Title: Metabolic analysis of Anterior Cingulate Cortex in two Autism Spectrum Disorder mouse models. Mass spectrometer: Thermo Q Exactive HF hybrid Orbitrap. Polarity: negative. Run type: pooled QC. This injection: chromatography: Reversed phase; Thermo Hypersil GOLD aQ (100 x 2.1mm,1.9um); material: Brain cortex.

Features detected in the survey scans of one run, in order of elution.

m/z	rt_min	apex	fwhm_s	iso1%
498.1932	10.76	1.1e5	5	-
116.9058	10.78	1.8e5	7	-
302.9859	10.81	3.4e5	4	-
116.9334	10.81	1.7e5	12	-
255.0704	10.81	1.8e5	4	-
116.9512	10.82	1.8e5	4	-
115.9164	10.82	1.5e5	10	-
236.0413	10.82	1.1e5	5	-
141.0926	10.84	1.6e5	11	-
236.0757	10.84	1.6e5	4	-
318.0790	10.84	1.1e5	4	-
223.0290	10.86	1.0e6	4	-
241.0397	10.86	1.2e5	4	-
115.9444	10.86	2.7e5	4	-
224.0280	10.87	1.3e5	4	-
225.0259	10.87	1.2e5	4	-
115.8992	10.88	2.8e5	4	-
211.1346	10.88	1.5e5	5	-
293.0974	10.89	2.8e5	4	17
259.1094	10.90	3.8e5	4	17
115.9431	10.90	2.9e5	13	12
116.9513	10.90	1.8e5	9	-
213.1502	10.90	1.9e5	10	-
115.9169	10.90	1.4e5	8	-
115.9163	10.93	1.5e5	5	-
255.1607	10.95	1.4e5	13	-
202.0912	10.97	4.2e5	4	-
236.0969	10.97	1.8e5	4	-
115.9168	10.99	1.6e5	5	-
369.2292	11.00	1.2e6	4	23
177.0927	11.00	4.7e5	4	12
115.9163	11.01	1.5e5	8	-
115.9238	11.01	2.6e5	2	-
236.0388	11.01	1.1e5	21	-
193.0875	11.02	1.3e5	5	-
201.8595	11.04	8.8e5	267	-
325.2029	11.04	1.4e5	5	-
349.2029	11.04	1.2e5	8	-
230.8700	11.06	8.3e5	267	-
115.8980	11.07	3.1e5	5	-
116.9055	11.07	1.8e5	14	-
367.2133	11.08	1.8e5	15	23
187.1344	11.09	1.1e5	4	-
116.9508	11.10	1.7e5	6	-
188.1120	11.10	1.6e5	3	-
236.0790	11.11	2.3e5	4	-
198.8649	11.11	4.2e5	247	-
115.9441	11.12	3.1e5	9	-
116.9337	11.12	1.2e5	17	-
214.8751	11.13	1.1e5	251	-
222.0778	11.14	2.2e5	5	-
115.9235	11.15	3.2e5	1	-
116.9319	11.15	2.0e5	1	-
232.9351	11.17	1.3e5	209	-
115.9166	11.18	1.4e5	11	-
115.9163	11.19	1.7e5	7	-
225.1251	11.19	1.2e5	4	-
353.2342	11.21	2.4e5	4	-
299.0273	11.21	7.8e5	4	-
300.0266	11.21	1.7e5	4	-
301.0238	11.21	1.1e5	4	-
315.1755	11.22	3.2e5	4	19
212.0757	11.22	6.1e5	5	10
173.1189	11.22	1.4e5	10	-
115.9234	11.25	2.8e5	2	-
160.9392	11.25	2.4e5	4	-
323.2349	11.27	2.6e5	4	21
116.9513	11.27	1.9e5	15	-
160.9722	11.27	1.1e5	16	-
369.2291	11.28	5.4e5	5	21
383.2562	11.28	2.5e5	5	27
202.8579	11.28	2.4e5	246	-
279.1280	11.28	1.1e5	5	-
231.8701	11.29	2.0e5	246	-
115.8994	11.29	3.2e5	2	-
116.9069	11.29	1.9e5	2	-
115.9168	11.31	1.5e5	10	-
115.8982	11.34	3.1e5	2	-
160.9392	11.34	2.7e5	3	-
351.2186	11.36	1.1e6	4	25
333.2081	11.36	4.3e5	4	25
315.1974	11.36	3.5e5	4	-
115.9446	11.36	2.9e5	3	-
116.9528	11.36	1.7e5	3	-
115.9432	11.36	3.2e5	8	-
283.1925	11.36	1.3e5	11	-
207.1395	11.37	1.4e5	5	-
679.3720	11.37	1.3e5	4	47
115.9165	11.39	1.5e5	8	-
257.1765	11.39	2.3e5	6	25
215.1659	11.40	3.2e5	4	-
329.2343	11.41	3.7e5	5	23
209.1189	11.42	1.2e5	4	-
115.8985	11.43	3.3e5	5	-
116.9056	11.43	2.0e5	5	-
115.9165	11.43	1.5e5	9	-
223.0288	11.43	1.1e5	5	-
1069.1974	11.43	1.4e5	5	160
115.9431	11.47	3.2e5	4	13
256.1924	11.48	1.3e5	4	-
